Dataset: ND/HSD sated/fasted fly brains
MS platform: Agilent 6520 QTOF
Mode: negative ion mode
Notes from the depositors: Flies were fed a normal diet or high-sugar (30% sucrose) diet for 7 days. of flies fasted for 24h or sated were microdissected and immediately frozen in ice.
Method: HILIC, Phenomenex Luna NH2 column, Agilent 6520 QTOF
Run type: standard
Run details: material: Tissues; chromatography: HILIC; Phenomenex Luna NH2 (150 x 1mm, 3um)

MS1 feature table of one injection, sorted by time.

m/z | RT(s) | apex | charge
270.928 | 824 | 7.5e2 | -
1030.011 | 825 | 9.0e2 | -
352.860 | 827 | 7.6e2 | -
212.911 | 827 | 7.4e2 | -
254.904 | 828 | 9.5e2 | -
174.059 | 828 | 5.5e2 | -
293.887 | 829 | 5.6e2 | -
984.000 | 829 | 5.3e2 | -
137.935 | 832 | 6.9e2 | -
691.974 | 833 | 8.9e2 | -
247.041 | 833 | 8.6e2 | -
188.900 | 833 | 7.4e2 | -
174.056 | 833 | 6.5e2 | -
605.998 | 833 | 5.7e2 | -
196.903 | 834 | 1.0e3 | -
254.899 | 835 | 7.8e2 | -
325.016 | 835 | 5.8e2 | -
230.914 | 835 | 5.4e2 | -
186.975 | 836 | 5.2e2 | -
220.888 | 838 | 9.2e2 | -
211.914 | 838 | 5.4e2 | -
156.988 | 839 | 1.2e3 | -
330.896 | 839 | 6.2e2 | -
325.021 | 839 | 5.4e2 | -
364.890 | 840 | 1.2e3 | -
352.864 | 841 | 7.2e2 | -
196.934 | 841 | 6.3e2 | -
214.917 | 843 | 1.1e3 | -
140.938 | 843 | 5.5e2 | -
208.069 | 844 | 5.4e2 | -
121.028 | 845 | 8.9e2 | -
152.935 | 845 | 6.9e2 | -
274.879 | 845 | 6.7e2 | -
188.936 | 845 | 6.6e2 | -
253.019 | 847 | 6.1e2 | -
330.901 | 848 | 6.5e2 | -
283.263 | 849 | 1.0e3 | -
285.098 | 849 | 6.6e2 | -
294.892 | 849 | 6.2e2 | -
186.972 | 849 | 5.2e2 | -
217.003 | 850 | 9.3e2 | -
199.172 | 850 | 6.4e2 | -
233.046 | 850 | 5.3e2 | -
193.056 | 851 | 7.0e2 | -
325.015 | 851 | 6.4e2 | -
253.015 | 852 | 5.5e2 | -
270.929 | 853 | 8.1e2 | -
230.912 | 853 | 5.8e2 | -
272.879 | 853 | 5.4e2 | -
198.956 | 854 | 5.9e2 | -
339.030 | 854 | 5.6e2 | -
235.181 | 855 | 7.3e2 | -
212.913 | 856 | 7.9e2 | -
94.982 | 859 | 7.6e2 | -
285.101 | 859 | 5.7e2 | -
150.942 | 860 | 7.0e2 | -
396.859 | 860 | 5.3e2 | -
330.904 | 861 | 6.9e2 | -
204.913 | 862 | 9.2e2 | -
984.003 | 862 | 7.1e2 | -
115.076 | 862 | 6.7e2 | -
807.989 | 862 | 5.8e2 | -
150.944 | 863 | 8.5e2 | -
227.200 | 863 | 6.2e2 | -
958.968 | 864 | 5.3e2 | -
220.887 | 865 | 1.1e3 | -
247.043 | 866 | 1.3e3 | -
254.962 | 866 | 9.2e2 | -
293.891 | 866 | 6.8e2 | -
208.070 | 866 | 5.9e2 | -
165.019 | 866 | 5.7e2 | -
248.873 | 867 | 6.5e2 | -
150.941 | 869 | 7.5e2 | -
396.865 | 870 | 5.6e2 | -
257.923 | 873 | 5.6e2 | -
212.909 | 874 | 8.7e2 | -
186.972 | 877 | 7.2e2 | -
230.857 | 877 | 5.6e2 | -
236.861 | 878 | 6.4e2 | -
396.863 | 879 | 6.3e2 | -
311.903 | 879 | 5.7e2 | -
268.900 | 881 | 6.6e2 | -
177.041 | 881 | 5.3e2 | -
214.918 | 882 | 1.2e3 | -
270.932 | 882 | 1.2e3 | -
283.266 | 882 | 7.3e2 | -
230.908 | 882 | 5.7e2 | -
212.912 | 883 | 1.2e3 | -
192.954 | 883 | 1.1e3 | -
257.925 | 883 | 5.9e2 | -
271.883 | 887 | 6.0e2 | -
138.941 | 888 | 1.1e3 | -
339.032 | 888 | 5.4e2 | -
337.896 | 889 | 5.8e2 | -
188.903 | 892 | 1.0e3 | -
274.881 | 892 | 8.6e2 | -
283.262 | 892 | 7.7e2 | -
311.902 | 892 | 5.9e2 | -
137.934 | 894 | 5.8e2 | -
285.098 | 895 | 6.3e2 | -
230.913 | 895 | 5.8e2 | -
121.030 | 896 | 1.2e3 | -
396.860 | 896 | 6.1e2 | -
430.836 | 897 | 5.3e2 | -
272.878 | 898 | 7.3e2 | -
217.002 | 899 | 9.0e2 | -
212.912 | 900 | 1.0e3 | -
186.972 | 900 | 6.8e2 | -
330.904 | 900 | 6.3e2 | -
193.053 | 901 | 5.9e2 | -
352.858 | 902 | 1.1e3 | -
235.181 | 902 | 8.0e2 | -
173.076 | 902 | 7.2e2 | -
236.864 | 902 | 6.7e2 | -
199.169 | 902 | 5.5e2 | -
270.929 | 903 | 1.1e3 | -
196.906 | 903 | 9.2e2 | -
388.817 | 905 | 5.3e2 | -
150.940 | 907 | 7.5e2 | -
212.911 | 908 | 1.0e3 | -
117.001 | 908 | 6.1e2 | -
956.973 | 909 | 1.2e3 | -
186.975 | 909 | 7.3e2 | -
1062.016 | 909 | 6.7e2 | -
706.989 | 909 | 6.5e2 | -
188.902 | 910 | 1.2e3 | -
274.882 | 910 | 1.1e3 | -
325.019 | 910 | 9.2e2 | -
254.961 | 910 | 7.9e2 | -
137.936 | 910 | 6.5e2 | -
254.895 | 910 | 5.9e2 | -
227.203 | 911 | 5.3e2 | -
285.097 | 912 | 5.9e2 | -
247.042 | 914 | 1.3e3 | -
365.885 | 915 | 6.2e2 | -
259.921 | 915 | 5.9e2 | -
330.900 | 916 | 7.5e2 | -
174.058 | 916 | 6.9e2 | -
285.101 | 916 | 5.9e2 | -
259.916 | 916 | 5.8e2 | -
268.897 | 917 | 6.2e2 | -
152.935 | 917 | 5.3e2 | -
254.959 | 918 | 9.0e2 | -
176.982 | 919 | 1.2e3 | -
311.901 | 919 | 9.2e2 | -
134.971 | 919 | 7.3e2 | -
204.913 | 921 | 8.1e2 | -
196.905 | 922 | 1.3e3 | -
257.923 | 922 | 8.5e2 | -
270.928 | 923 | 1.3e3 | -
249.025 | 923 | 9.0e2 | -
208.069 | 923 | 6.5e2 | -
312.901 | 923 | 5.7e2 | -
268.902 | 923 | 5.5e2 | -
248.871 | 924 | 1.2e3 | -
254.955 | 924 | 1.0e3 | -
311.904 | 924 | 7.0e2 | -
165.025 | 924 | 6.0e2 | -
198.955 | 924 | 5.7e2 | -
287.912 | 925 | 1.3e3 | -
283.264 | 925 | 1.0e3 | -
120.039 | 927 | 5.7e2 | -
211.920 | 927 | 5.7e2 | -
412.824 | 928 | 6.5e2 | -
230.857 | 928 | 5.8e2 | -
176.046 | 929 | 8.5e2 | -
186.973 | 929 | 5.4e2 | -
372.865 | 929 | 5.3e2 | -
247.042 | 930 | 1.1e3 | -
325.017 | 930 | 8.5e2 | -
152.933 | 930 | 7.5e2 | -
129.091 | 930 | 5.7e2 | -
192.953 | 931 | 8.5e2 | -
268.897 | 933 | 7.3e2 | -
983.990 | 934 | 7.0e2 | -
339.033 | 935 | 5.9e2 | -
236.860 | 935 | 5.6e2 | -
150.942 | 936 | 9.0e2 | -
294.888 | 937 | 1.3e3 | -
311.901 | 937 | 1.1e3 | -
141.015 | 938 | 1.1e3 | -
171.138 | 939 | 1.0e3 | -
270.887 | 940 | 1.2e3 | -
372.870 | 943 | 6.3e2 | -
165.022 | 944 | 5.8e2 | -
253.020 | 944 | 5.5e2 | -
440.870 | 945 | 5.3e2 | -
294.890 | 946 | 1.2e3 | -
194.901 | 946 | 7.2e2 | -
311.898 | 948 | 8.3e2 | -
257.926 | 948 | 6.1e2 | -
208.071 | 948 | 5.8e2 | -
220.886 | 949 | 9.2e2 | -
474.844 | 949 | 5.6e2 | -
270.928 | 952 | 6.9e2 | -
290.907 | 952 | 5.3e2 | -
247.042 | 953 | 1.0e3 | -
140.937 | 954 | 6.4e2 | -
249.021 | 955 | 7.6e2 | -
248.868 | 955 | 7.4e2 | -
